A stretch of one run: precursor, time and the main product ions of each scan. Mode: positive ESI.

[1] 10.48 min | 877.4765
827.9596 (3), 846.1560 (2), 851.6016 (4), 864.4911 (3), 867.3214 (4), 873.7553 (4), 874.3294 (2), 874.6716 (5), 874.7108 (3), 877.4729 (100)

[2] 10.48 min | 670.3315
664.5560 (5), 666.4642 (5), 667.6543 (7), 668.1287 (5), 668.2810 (6), 668.3668 (5), 668.4416 (5), 668.5630 (5), 668.8104 (6), 670.3311 (100)

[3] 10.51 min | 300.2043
111.0397 (1), 210.1454 (3), 228.1642 (1), 255.8348 (1), 268.9154 (2), 282.1981 (7), 291.1960 (14), 291.6983 (2), 293.8939 (1), 300.2032 (100)

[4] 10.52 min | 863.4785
788.3221 (5), 846.1417 (5), 853.9963 (5), 857.7528 (5), 860.0186 (5), 860.5730 (5), 860.6115 (5), 861.6337 (6), 861.9205 (7), 863.4775 (100)

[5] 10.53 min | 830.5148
815.6489 (9), 826.5657 (8), 827.4744 (17), 827.8016 (9), 828.1949 (14), 828.5338 (8), 828.8257 (8), 828.8962 (19), 828.9761 (12), 830.5047 (100)

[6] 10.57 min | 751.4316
743.4986 (5), 747.9630 (7), 748.0516 (7), 749.1436 (9), 749.2021 (8), 749.3467 (7), 749.7506 (6), 749.8051 (6), 749.9117 (13), 751.4283 (100)

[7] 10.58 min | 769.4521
677.1315 (5), 758.6599 (7), 761.9341 (5), 765.8227 (6), 766.1248 (7), 767.0627 (7), 767.5771 (5), 767.7578 (5), 767.8682 (5), 769.4596 (100)

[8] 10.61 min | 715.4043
624.9166 (3), 697.0826 (3), 710.3076 (3), 711.9083 (4), 712.5112 (3), 712.9142 (3), 713.3242 (3), 713.5089 (6), 713.7485 (6), 715.4044 (100)

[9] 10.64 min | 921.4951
836.5259 (4), 906.5317 (4), 913.0665 (4), 915.6548 (4), 917.2309 (4), 919.5912 (5), 919.6737 (5), 919.8655 (8), 919.9905 (5), 921.4998 (100)

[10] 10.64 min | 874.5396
854.7865 (4), 869.9351 (4), 870.4410 (4), 871.8385 (4), 872.1680 (7), 872.2194 (7), 872.4388 (5), 872.6625 (5), 873.0054 (7), 874.5430 (100)

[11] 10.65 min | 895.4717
863.2045 (4), 871.1001 (5), 880.6365 (4), 891.2972 (4), 892.4791 (4), 893.0352 (5), 893.1547 (9), 893.2719 (6), 893.7956 (12), 895.4714 (100)

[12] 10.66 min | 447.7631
133.0840 (2), 175.0503 (3), 262.1232 (2), 355.2127 (1), 379.2074 (1), 393.7073 (2), 438.7451 (1), 439.2499 (6), 439.7499 (5), 447.7646 (100)

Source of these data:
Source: Mus musculus
Instrument: 6545 Q-TOF LC/MS
Preparation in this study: BALF extracted with chloroform-methanol-water (1:3:1); Agilent 6545 Q-TOF, Poroshell 120 SB-C18 reversed-phase column, positive ESI mode, MS1 threshold 1E4, MS2 1E3.
Sample: material: bronchoalveolar lavage fluid; treatment: ARDS, engineered EVs (IL10); health: ARDS; extract: chloroform-methanol-water (1:3:1); latitude and longitude as deposited: 40.00 N, 83.02 W
Dataset: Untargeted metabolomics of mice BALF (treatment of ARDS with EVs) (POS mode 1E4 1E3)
